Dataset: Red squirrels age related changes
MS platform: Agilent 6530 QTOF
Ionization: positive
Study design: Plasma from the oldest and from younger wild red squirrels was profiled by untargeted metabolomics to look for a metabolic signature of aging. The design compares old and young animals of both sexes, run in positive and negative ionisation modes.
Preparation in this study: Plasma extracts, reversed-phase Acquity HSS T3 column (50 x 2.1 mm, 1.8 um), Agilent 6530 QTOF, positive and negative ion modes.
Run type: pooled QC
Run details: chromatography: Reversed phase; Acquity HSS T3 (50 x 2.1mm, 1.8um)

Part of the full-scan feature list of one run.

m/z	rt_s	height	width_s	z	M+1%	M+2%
838.083	1531	2.8e3	5	-	-	-
663.455	1531	6.3e3	5	1	48	-
395.757	1531	4.9e3	5	2	51	-
807.077	1531	2.6e3	6	1	67	-
431.785	1532	5.2e3	5	2	56	-
685.436	1532	9.5e3	5	1	44	14
842.601	1532	9.2e3	6	1	67	-
810.078	1532	2.8e3	8	-	-	-
953.543	1532	2.3e3	21	-	-	-
400.778	1533	7.1e3	5	2	38	-
807.595	1533	3.0e3	2	-	-	-
792.585	1533	7.2e3	5	1	55	-
736.544	1533	2.8e3	6	-	-	-
429.785	1533	2.4e3	7	-	-	-
409.764	1533	2.3e3	6	2	54	-
408.764	1534	4.3e3	5	2	61	-
793.580	1534	4.2e3	5	-	-	-
781.595	1534	3.6e3	5	-	-	-
828.590	1534	3.2e3	13	-	-	-
383.756	1535	4.8e3	6	-	-	-
633.310	1535	5.2e3	6	1	40	18
783.569	1535	2.9e3	4	2	51	-
758.576	1536	4.4e3	12	-	-	-
823.085	1536	4.1e3	5	-	-	-
520.375	1536	3.5e3	7	1	34	-
419.785	1536	1.4e4	6	2	49	-
884.593	1536	3.4e3	8	-	-	-
829.088	1536	3.3e3	6	2	71	-
384.256	1536	3.1e3	5	2	32	-
155.003	1536	3.0e3	12	-	-	-
405.787	1536	2.7e3	4	2	53	-
337.166	1536	2.5e3	7	-	-	-
603.302	1536	2.3e3	5	1	41	-
862.624	1537	5.9e3	9	1	57	30
182.971	1537	5.0e3	15	-	-	-
133.930	1537	3.4e3	9	-	-	-
885.578	1537	2.7e3	7	-	-	-
844.610	1537	4.9e3	6	1	57	-
174.958	1537	4.7e3	11	-	-	-
892.551	1537	3.1e3	9	1	63	55
835.079	1537	2.9e3	6	1	73	-
902.559	1537	2.5e3	8	1	76	-
880.559	1538	3.4e3	9	1	62	-
176.953	1538	3.2e3	11	-	-	-
824.083	1538	2.5e3	4	-	-	-
886.568	1538	2.4e3	5	-	-	-
881.555	1538	2.3e3	9	-	-	-
886.580	1539	2.7e3	6	-	-	-
876.560	1539	2.5e3	6	-	-	-
147.953	1539	2.4e3	30	-	-	-
937.548	1539	2.4e3	4	1	67	48
639.495	1539	8.2e3	5	1	42	11
426.776	1539	7.5e3	4	2	63	-
605.315	1539	6.8e3	5	1	50	-
827.091	1539	2.4e3	4	2	105	-
820.079	1540	2.4e3	10	-	-	-
815.095	1540	3.4e3	4	-	-	-
396.764	1541	6.9e3	5	2	43	-
812.089	1542	8.5e3	3	-	-	-
791.062	1542	5.2e3	6	1	28	-
422.275	1543	2.4e3	11	2	53	-
816.577	1543	7.5e3	7	2	79	-
341.180	1543	3.5e3	9	1	23	20
815.583	1543	2.9e3	5	-	-	-
799.599	1544	7.8e3	7	2	101	-
809.085	1545	5.6e3	8	1	41	-
801.095	1545	2.5e3	4	-	-	-
746.571	1545	1.3e4	6	1	46	14
339.184	1545	8.1e3	9	1	23	-
435.283	1545	4.7e3	8	2	57	-
421.773	1545	4.4e3	9	-	-	-
405.789	1546	7.7e3	8	2	56	-
415.779	1546	3.2e3	9	2	39	-
890.545	1546	3.1e3	22	-	-	-
802.604	1546	3.8e3	8	2	70	-
841.612	1546	2.3e3	4	-	-	-
768.552	1547	4.8e3	7	1	52	-
779.066	1547	4.0e3	5	1	31	-
385.266	1547	3.9e3	6	-	-	-
872.571	1547	3.9e3	14	-	-	-
438.792	1547	2.3e3	10	2	70	-
384.764	1548	6.7e3	6	2	50	-
787.605	1548	5.4e3	19	-	-	-
819.101	1548	2.6e3	5	1	68	-
878.581	1549	3.4e3	12	1	69	-
828.623	1549	2.5e3	4	-	-	-
822.628	1550	1.0e4	6	1	52	-
425.311	1550	6.8e3	6	-	-	-
425.807	1550	3.8e3	7	2	37	-
929.544	1550	3.3e3	17	1	71	48
864.626	1550	2.4e3	14	-	-	-
761.646	1550	4.3e3	6	1	53	23
786.605	1551	1.0e4	37	-	-	-
689.518	1551	4.7e3	5	1	50	-
784.603	1551	3.9e3	5	-	-	-
818.607	1551	6.4e3	4	-	-	-
868.559	1551	6.0e3	11	1	63	58
776.600	1551	4.1e3	5	1	52	-
608.997	1551	2.9e3	15	-	-	-
844.615	1552	5.3e3	8	1	65	38
